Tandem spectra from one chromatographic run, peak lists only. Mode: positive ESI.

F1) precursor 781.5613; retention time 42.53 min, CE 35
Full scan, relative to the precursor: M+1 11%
308.1782 5
339.2352 7
401.3666 10
443.2855 21
444.5363 15
496.1238 12
498.3508 14
500.2283 8
501.2650 48
518.2960 54
519.4851 28
520.4601 5
521.6023 14
553.4001 54
556.3331 53
568.3185 16
572.3395 73
573.7454 13
583.2463 12
597.5450 23
598.4869 50
605.5001 34
652.3097 18
656.6177 15
681.4778 22
683.3186 72
707.9370 48
717.0989 46
737.1143 23
744.9909 57
754.0511 26
763.6154 100
764.8404 63

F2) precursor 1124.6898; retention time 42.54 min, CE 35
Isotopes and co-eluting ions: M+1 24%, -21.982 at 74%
994.5220 5
995.5353 7
1038.5851 4
1065.6179 56
1066.6085 100
1067.4993 4
1096.5715 4
1105.6339 12
1106.6206 25

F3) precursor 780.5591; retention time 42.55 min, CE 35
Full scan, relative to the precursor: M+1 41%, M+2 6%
425.3470 28
441.2746 4
457.3068 9
479.8782 8
500.3953 100
502.4587 78
503.5121 8
505.3394 16
518.2764 33
520.2711 94
548.2883 23
555.2849 32
566.9400 6
572.7372 7
575.6940 8
582.5124 19
597.3585 33
606.1711 18
639.6672 20
658.3861 11
697.4791 29
708.4811 11
717.3447 7
721.3986 24
722.3200 16
727.5706 6
737.3575 4
744.7387 4
749.4799 4
762.6297 36
763.5211 15

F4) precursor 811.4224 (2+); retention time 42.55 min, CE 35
308.2384 3
456.1381 4
666.2342 14
666.8542 4
680.1838 48
680.9179 20
722.9467 14
727.9924 5
736.7830 100
737.5876 31
788.5500 29
793.6677 12
802.1437 8
1065.4429 3
1066.4468 11
1164.3942 8
1165.4076 21
1166.4392 6
1221.5203 4
1222.5292 12
1223.6162 4

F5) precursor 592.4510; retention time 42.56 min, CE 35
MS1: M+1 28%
184.0981 100

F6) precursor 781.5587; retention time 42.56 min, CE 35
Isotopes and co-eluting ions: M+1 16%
266.8984 9
304.9884 10
380.1041 7
394.2314 9
467.7333 23
479.3554 10
500.2753 17
502.3669 47
503.3002 10
518.1481 23
519.4001 11
520.3620 31
521.2026 23
537.5613 14
548.4996 16
555.3393 8
556.6353 15
569.1674 37
572.3810 21
598.2863 24
601.6072 18
640.9306 16
652.2812 19
661.2877 15
676.2374 10
679.5154 8
682.5316 10
693.4120 7
697.8486 8
704.6318 7
706.3459 15
721.3708 10
722.5547 21
761.6314 11
763.4109 100
764.5850 11

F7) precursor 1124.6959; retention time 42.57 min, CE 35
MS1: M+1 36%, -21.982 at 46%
995.6011 8
1038.6444 4
1065.7454 25
1066.5837 100
1067.6755 4
1096.6149 4
1105.7865 5
1106.6704 27

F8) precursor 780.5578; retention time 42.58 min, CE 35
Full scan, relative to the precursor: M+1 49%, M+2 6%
277.0018 10
334.0416 11
425.4227 6
443.4611 5
446.1743 9
476.3747 9
479.3203 6
482.4975 9
500.3823 38
502.3401 100
518.3593 62
520.5751 31
547.9995 34
555.2939 89
571.9525 10
597.2139 16
639.7897 10
696.9156 10
697.5253 33
744.3956 18
762.2209 26

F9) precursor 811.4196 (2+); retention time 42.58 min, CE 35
666.3416 14
679.8577 9
680.4683 40
722.8172 10
723.6003 4
728.0407 6
736.9236 100
737.9116 6
788.5148 18
793.7816 8
1065.4115 4
1066.4998 5
1164.5732 6
1165.5251 16
1166.4994 3
1222.5691 6

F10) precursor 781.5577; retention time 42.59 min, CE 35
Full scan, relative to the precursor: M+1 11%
275.2756 8
294.2863 22
406.0423 5
425.1694 31
431.2164 3
492.1545 5
500.2919 38
501.3419 13
502.4272 100
503.3616 46
518.1702 65
519.1322 41
520.1324 16
520.9484 14
548.2327 41
555.5574 14
557.0096 21
572.4353 7
585.8657 14
597.4732 20
598.6639 5
618.3780 5
645.5053 8
653.0441 5
693.1902 4
699.5786 27
709.4592 7
718.0748 9
720.9137 11
722.7914 12
735.2454 14
738.4305 7
761.9628 12
763.3824 61

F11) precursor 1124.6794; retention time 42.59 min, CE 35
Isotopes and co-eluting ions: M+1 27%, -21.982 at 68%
995.6147 7
1038.5662 4
1065.7993 36
1066.6311 100
1096.7209 4
1105.7834 6
1106.6620 26

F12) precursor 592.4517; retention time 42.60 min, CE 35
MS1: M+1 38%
184.1140 100
381.3571 12
409.4614 5
574.4579 8
577.3613 3

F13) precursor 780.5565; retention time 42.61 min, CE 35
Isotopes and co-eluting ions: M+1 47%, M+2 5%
258.2613 23
282.9858 14
362.2788 52
364.4156 47
425.0339 5
443.1561 20
464.3515 28
497.2065 34
500.2535 95
502.6541 50
506.0836 17
518.3756 38
520.4088 100
524.4282 35
525.4522 17
536.4492 7
555.2035 70
572.5720 30
596.4476 32
597.4752 20
608.9552 22
630.3349 28
638.0965 26
645.5435 22
671.5049 6
697.4871 20
698.7465 30
717.3137 22
720.4340 38
762.5212 40

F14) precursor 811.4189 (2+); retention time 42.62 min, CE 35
666.1782 11
666.8972 5
679.9440 16
680.5446 45
723.0434 12
728.5239 4
736.8218 100
737.5351 25
788.2599 16
789.0067 9
793.2407 5
794.0045 6
801.9547 4
994.3807 3
995.5239 3
1065.3846 4
1066.4946 8
1164.5225 11
1165.4949 15
1166.4752 5
1221.5049 3
1222.4910 9

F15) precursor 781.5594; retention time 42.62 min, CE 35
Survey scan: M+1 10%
319.1935 5
438.4698 12
439.3024 6
441.2751 10
446.3270 4
454.1245 6
456.5082 7
500.1791 27
501.3344 11
502.3748 100
518.3619 19
519.4630 7
520.3242 21
521.4691 39
528.4877 15
552.4668 15
560.1614 12
572.4332 34
581.7120 4
596.3198 4
598.4639 5
603.5339 3
631.7010 6
635.2797 14
637.9501 3
671.4190 24
683.8890 10
687.9782 10
698.4053 10
722.0172 16
723.2817 8
736.3467 4
737.3095 26
740.6407 4
754.8864 12
763.3473 21

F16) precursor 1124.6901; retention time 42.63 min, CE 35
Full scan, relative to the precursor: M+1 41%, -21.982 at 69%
995.5874 8
1038.5918 4
1065.8969 29
1066.6211 100
1067.5554 5
1096.7178 3
1106.0752 6
1106.6990 26

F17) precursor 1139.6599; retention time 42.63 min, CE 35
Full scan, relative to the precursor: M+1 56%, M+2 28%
1010.5471 3
1053.6067 3
1081.5638 100
1082.5996 3
1111.5524 3
1121.6228 39

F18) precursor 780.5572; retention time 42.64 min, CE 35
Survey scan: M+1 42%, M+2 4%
286.0016 10
463.3777 48
465.6586 28
500.4635 100
501.3586 10
502.3439 26
518.3540 37
520.2043 29
523.9487 19
548.2175 100
555.7040 21
567.2537 15
572.6243 31
575.3665 31
597.7034 19
598.6351 17
601.4544 15
638.3267 25
645.9236 36
650.2776 10
651.4221 34
696.0523 41
696.6681 33
697.4098 30
720.0591 6
734.5381 10
762.4642 24

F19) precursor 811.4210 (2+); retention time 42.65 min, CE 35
666.2841 8
666.9511 4
680.1726 39
681.0604 14
722.7875 11
723.4691 6
728.0632 6
736.7737 100
737.4688 28
788.3973 19
789.3420 4
793.6514 5
995.5977 4
1066.4293 8
1164.4412 6
1165.4697 15
1166.4921 4
1222.5840 8

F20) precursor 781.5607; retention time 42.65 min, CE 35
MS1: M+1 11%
409.8018 16
425.3703 6
426.3634 9
440.4549 7
441.3659 9
483.0468 13
497.3713 16
500.3935 63
501.2366 25
502.4311 74
503.5285 46
512.5598 12
520.4291 56
521.4298 12
548.6088 41
549.3378 7
554.8724 9
556.2119 7
580.2682 7
582.7733 23
597.9937 27
598.7386 23
607.5123 10
619.3519 56
643.5083 6
671.3583 15
680.4639 12
693.4500 6
698.4195 10
708.6992 11
722.6854 47
723.5838 20
737.2636 7
740.6417 8
763.4139 100
764.4284 6

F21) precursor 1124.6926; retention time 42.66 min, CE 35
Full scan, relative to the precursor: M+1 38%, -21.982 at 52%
995.5833 7
1038.5635 3
1065.7678 21
1066.5997 100
1067.6226 4
1096.5718 5
1106.6614 27

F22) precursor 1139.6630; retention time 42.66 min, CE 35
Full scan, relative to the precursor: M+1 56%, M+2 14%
1010.4797 5
1081.5496 100
1121.6068 40

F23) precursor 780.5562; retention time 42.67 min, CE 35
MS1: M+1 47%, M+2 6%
330.3138 13
367.3048 35
394.0812 9
399.3654 9
425.3039 12
455.3625 5
500.3837 100
502.2855 25
503.8542 18
518.4392 22
519.8407 11
524.3908 6
547.9502 24
553.6988 16
555.4216 10
558.5704 16
575.3762 18
589.0436 50
597.7890 11
630.4714 21
639.6773 19
663.4164 6
721.4747 14
722.1762 15
729.8028 3
756.3716 3

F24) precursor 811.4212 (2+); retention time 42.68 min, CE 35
666.4524 18
680.2070 44
680.9342 24
722.8321 10
723.4822 5
728.2352 6
736.7500 100
737.4837 39
788.5328 22
793.5450 14
802.0518 4
994.3980 4
995.4453 3
1065.4747 4
1066.4714 8
1164.5483 9
1165.5150 20
1166.5673 8
1221.5669 4
1222.5571 8

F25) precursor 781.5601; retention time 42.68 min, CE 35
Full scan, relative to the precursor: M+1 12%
379.1330 15
417.2775 20
437.5123 13
444.0501 15
493.6662 9
500.5145 26
501.3226 41
502.4069 72
503.5647 50
518.4611 22
519.2643 11
520.4078 29
521.4446 25
533.4798 51
549.5740 9
558.2076 14
572.2289 13
572.8375 36
573.6099 10
597.7928 12
598.4101 33
605.5391 25
638.0600 40
640.8658 79
651.0427 9
664.2128 12
670.4136 11
678.1228 24
681.7668 36
693.5729 38
698.5469 29
716.6421 33
723.3329 15
736.5649 33
763.2178 100
764.5777 15

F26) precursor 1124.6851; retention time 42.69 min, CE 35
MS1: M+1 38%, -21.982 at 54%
995.5907 6
1038.5916 4
1065.7457 26
1066.6053 100
1067.5560 3
1096.6619 3
1105.7991 5
1106.6190 26

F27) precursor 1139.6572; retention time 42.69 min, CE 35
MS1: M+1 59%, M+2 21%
1010.4946 4
1081.5370 100
1121.5557 39

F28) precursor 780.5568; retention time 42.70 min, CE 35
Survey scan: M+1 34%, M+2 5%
500.0601 40
502.5564 68
518.1227 28
547.9805 100
572.7053 9
575.4692 22
597.6487 16
608.0936 53
763.7275 22

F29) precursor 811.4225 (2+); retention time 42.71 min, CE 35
666.1756 12
666.8568 4
679.7864 7
680.4540 40
722.8793 11
723.6854 4
727.8007 3
736.9355 100
737.8740 5
788.2833 13
788.9351 5
793.6958 8
794.4777 3
1066.5312 8
1164.6489 9
1165.5426 14
1166.5488 6
1222.6600 6
1223.6785 4

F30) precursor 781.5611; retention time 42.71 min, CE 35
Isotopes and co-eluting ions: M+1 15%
240.1977 9
261.2114 9
368.3242 7
421.4303 18
425.2795 92
470.3289 30
479.3901 33
500.3847 100
502.1906 18
503.3313 25
512.2830 6
518.3948 29
519.3247 60
520.3094 49
521.3367 93
524.2255 12
548.5756 63
549.2571 27
575.8723 9
590.4674 32
597.6192 22
598.6718 23
601.5070 26
671.2254 8
717.3787 39
722.4860 13
723.0931 76
735.6618 6
738.1222 8
749.4997 13
763.4739 45
764.6113 27
771.9326 8

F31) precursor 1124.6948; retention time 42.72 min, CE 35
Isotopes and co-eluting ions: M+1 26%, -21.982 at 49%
995.5669 8
1038.7045 4
1065.8076 30
1066.6268 100
1067.5743 4
1096.5815 4
1105.7483 6
1106.6187 26

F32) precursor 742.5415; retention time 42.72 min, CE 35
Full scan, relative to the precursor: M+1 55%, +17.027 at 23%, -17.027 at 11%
601.4563 100

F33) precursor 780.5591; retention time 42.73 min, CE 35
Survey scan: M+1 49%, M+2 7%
285.2482 13
393.1245 9
461.2329 10
500.3231 100
502.2872 32
518.0887 98
520.2509 64
548.0704 26
555.2036 17
558.7143 39
597.2763 27
608.0828 19
617.2867 9
651.3565 6
657.1565 18
674.3653 5
697.5805 4
721.6491 17
734.1945 6
737.6036 5
748.8496 5
767.3339 10

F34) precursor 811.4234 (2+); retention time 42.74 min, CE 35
666.3846 21
671.1722 3
680.2482 56
680.9650 13
722.8254 13
723.4551 6
728.3459 5
736.7463 100
737.4379 36
788.4938 21
793.2806 4
793.9495 8
801.7997 3
995.4418 4
1065.4094 6
1066.4756 7
1067.4320 3
1164.5712 10
1165.5012 20
1166.4951 6
1221.5776 4
1222.5474 6
1223.6011 4

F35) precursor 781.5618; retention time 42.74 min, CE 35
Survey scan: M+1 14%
280.2626 9
354.8007 27
391.6920 20
455.1140 26
499.2566 11
500.3561 67
501.3210 80
502.4750 97
503.3557 30
518.3190 54
519.2943 100
520.4896 99
521.4037 99
548.4687 55
553.2644 21
572.5488 6
573.4808 7
575.5627 6
598.9287 6
618.6827 10
642.9349 15
651.0569 43
664.1599 18
665.1964 12
669.5355 6
693.3583 29
698.4796 16
722.7517 60
737.4697 16
738.4594 21
762.7634 71
763.4594 91
772.2219 32

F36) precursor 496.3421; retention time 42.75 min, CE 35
184.0678 39
478.3741 100

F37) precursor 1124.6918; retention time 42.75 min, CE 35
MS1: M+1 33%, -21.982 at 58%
994.5361 3
995.5613 7
1065.5826 34
1066.6023 100
1067.6703 3
1096.5286 4
1105.7449 10
1106.6461 23

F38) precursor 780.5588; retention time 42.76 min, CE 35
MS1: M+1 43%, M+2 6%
443.5101 3
455.4647 14
479.2592 5
489.5555 5
500.1964 100
502.3547 25
518.4401 33
520.5698 16
549.0766 96
576.5257 29
647.4917 9
697.1611 12
698.6498 18
721.4915 4
744.2534 10
760.2688 7
762.3304 9
763.7703 11

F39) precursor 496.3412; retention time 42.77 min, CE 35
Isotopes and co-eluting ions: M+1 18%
184.1381 38
478.2908 100

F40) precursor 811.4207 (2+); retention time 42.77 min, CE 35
666.2070 13
666.9811 6
679.8323 10
680.5302 45
681.4741 6
723.0631 17
728.1152 7
736.4210 21
737.0677 100
737.9651 5
788.4962 24
793.6370 10
794.4413 4
994.4774 3
995.5354 3
1065.4996 6
1066.4825 9
1164.5643 8
1165.5840 20
1166.6042 7
1222.5424 8

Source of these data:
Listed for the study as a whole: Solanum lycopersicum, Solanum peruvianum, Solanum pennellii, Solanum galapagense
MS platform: LTQ-FT (Thermo Fisher Scientific)
Run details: organism: Solanum peruvianum; cultivar: LA0372; tissue: fruit
Title: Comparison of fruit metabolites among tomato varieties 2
